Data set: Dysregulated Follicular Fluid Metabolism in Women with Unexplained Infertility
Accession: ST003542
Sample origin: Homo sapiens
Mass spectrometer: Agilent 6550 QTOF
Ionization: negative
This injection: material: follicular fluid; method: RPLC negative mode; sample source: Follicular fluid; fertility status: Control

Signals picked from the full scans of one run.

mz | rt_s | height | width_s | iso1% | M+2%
266.9817 | 1005 | 2.6e4 | 25 | - | -
192.9847 | 1005 | 2.5e4 | 19 | - | -
254.9817 | 1005 | 2.5e4 | 19 | - | -
339.1924 | 1005 | 2.3e4 | 19 | - | -
304.9813 | 1005 | 2.2e4 | 19 | - | -
218.9840 | 1005 | 2.0e4 | 19 | - | -
230.9831 | 1005 | 1.9e4 | 25 | - | -
216.9848 | 1005 | 1.8e4 | 25 | - | -
292.9798 | 1005 | 1.8e4 | 19 | - | -
280.9816 | 1005 | 1.8e4 | 13 | - | -
885.5350 | 1005 | 1.7e4 | 25 | - | -
116.9919 | 1005 | 1.7e4 | 255 | - | -
358.9875 | 1005 | 1.6e4 | 25 | - | -
297.1462 | 1005 | 1.6e4 | 19 | - | -
286.9860 | 1005 | 1.6e4 | 25 | - | -
324.9862 | 1005 | 1.6e4 | 25 | - | -
418.9882 | 1005 | 1.6e4 | 19 | - | -
130.9888 | 1005 | 1.6e4 | 23 | - | -
340.9881 | 1005 | 1.6e4 | 25 | - | -
316.9817 | 1005 | 1.6e4 | 19 | - | -
356.9878 | 1005 | 1.5e4 | 25 | - | -
368.9881 | 1005 | 1.5e4 | 25 | - | -
390.9888 | 1005 | 1.5e4 | 25 | - | -
298.9869 | 1005 | 1.4e4 | 25 | - | -
308.9892 | 1005 | 1.4e4 | 19 | - | -
336.9860 | 1005 | 1.4e4 | 25 | - | -
322.9897 | 1005 | 1.4e4 | 25 | - | -
228.9853 | 1005 | 1.4e4 | 30 | - | -
400.9920 | 1005 | 1.4e4 | 25 | - | -
386.9865 | 1005 | 1.4e4 | 19 | - | -
236.9849 | 1005 | 1.4e4 | 25 | - | -
318.9855 | 1005 | 1.3e4 | 25 | - | -
170.9832 | 1005 | 1.3e4 | 25 | - | -
248.9867 | 1005 | 1.3e4 | 29 | - | -
300.9883 | 1005 | 1.3e4 | 19 | - | -
826.5455 | 1005 | 1.3e4 | 279 | - | -
374.9849 | 1005 | 1.3e4 | 25 | - | -
350.9897 | 1005 | 1.3e4 | 25 | - | -
422.9931 | 1005 | 1.3e4 | 25 | - | -
376.9851 | 1005 | 1.3e4 | 25 | - | -
380.9874 | 1005 | 1.3e4 | 25 | - | -
326.9850 | 1005 | 1.3e4 | 25 | - | -
240.9854 | 1005 | 1.2e4 | 25 | - | -
372.9905 | 1005 | 1.2e4 | 25 | - | -
440.9875 | 1005 | 1.2e4 | 25 | - | -
220.9805 | 1005 | 1.2e4 | 70 | - | -
468.9898 | 1005 | 1.2e4 | 25 | - | -
342.9818 | 1005 | 1.2e4 | 13 | - | -
276.9867 | 1005 | 1.2e4 | 25 | - | -
278.9836 | 1005 | 1.2e4 | 25 | - | -
244.9840 | 1005 | 1.2e4 | 39 | - | -
306.9876 | 1005 | 1.1e4 | 25 | - | -
436.9899 | 1005 | 1.1e4 | 25 | - | -
232.9811 | 1005 | 1.1e4 | 25 | - | -
408.9862 | 1005 | 1.1e4 | 13 | - | -
398.9887 | 1005 | 1.1e4 | 25 | - | -
430.9897 | 1005 | 1.1e4 | 30 | - | -
382.9920 | 1005 | 1.1e4 | 25 | - | -
472.9909 | 1005 | 1.1e4 | 45 | - | -
196.9818 | 1005 | 1.1e4 | 19 | - | -
250.9900 | 1005 | 1.1e4 | 19 | - | -
294.9828 | 1005 | 1.1e4 | 34 | - | -
264.9858 | 1005 | 1.1e4 | 270 | - | -
302.9840 | 1005 | 1.1e4 | 78 | - | -
454.9906 | 1005 | 1.1e4 | 29 | - | -
450.9904 | 1005 | 1.1e4 | 25 | - | -
334.9881 | 1005 | 1.1e4 | 188 | - | -
293.1717 | 1005 | 1.1e4 | 19 | - | -
490.9886 | 1005 | 1.1e4 | 25 | - | -
550.9952 | 1005 | 1.0e4 | 25 | - | -
456.9888 | 1005 | 1.0e4 | 25 | - | -
362.9909 | 1005 | 1.0e4 | 25 | - | -
378.9861 | 1005 | 1.0e4 | 25 | - | -
330.9869 | 1005 | 1.0e4 | 45 | - | -
432.9915 | 1005 | 1.0e4 | 25 | - | -
504.9931 | 1005 | 1.0e4 | 25 | - | -
224.9907 | 1005 | 1.0e4 | 25 | - | -
394.9873 | 1005 | 1.0e4 | 25 | - | -
208.9801 | 1005 | 1.0e4 | 15 | - | -
438.9897 | 1005 | 1.0e4 | 25 | - | -
406.9869 | 1005 | 1.0e4 | 25 | - | -
344.9870 | 1005 | 1.0e4 | 25 | - | -
448.9887 | 1005 | 1.0e4 | 25 | - | -
338.9919 | 1005 | 1.0e4 | 202 | - | -
312.9888 | 1005 | 1.0e4 | 25 | - | -
412.9914 | 1005 | 9.9e3 | 110 | - | -
482.9928 | 1005 | 9.9e3 | 36 | - | -
404.9928 | 1005 | 9.9e3 | 202 | - | -
392.9886 | 1005 | 9.8e3 | 259 | - | -
332.9876 | 1005 | 9.8e3 | 25 | - | -
458.9876 | 1005 | 9.8e3 | 25 | - | -
396.9904 | 1005 | 9.7e3 | 198 | - | -
154.9886 | 1005 | 9.6e3 | 36 | - | -
162.9947 | 1005 | 9.6e3 | 49 | - | -
486.9955 | 1005 | 9.6e3 | 181 | - | -
262.9896 | 1005 | 9.5e3 | 116 | - | -
384.9904 | 1005 | 9.5e3 | 178 | - | -
410.9900 | 1005 | 9.5e3 | 241 | - | -
414.9914 | 1005 | 9.5e3 | 224 | - | -
464.9939 | 1005 | 9.4e3 | 110 | - | -
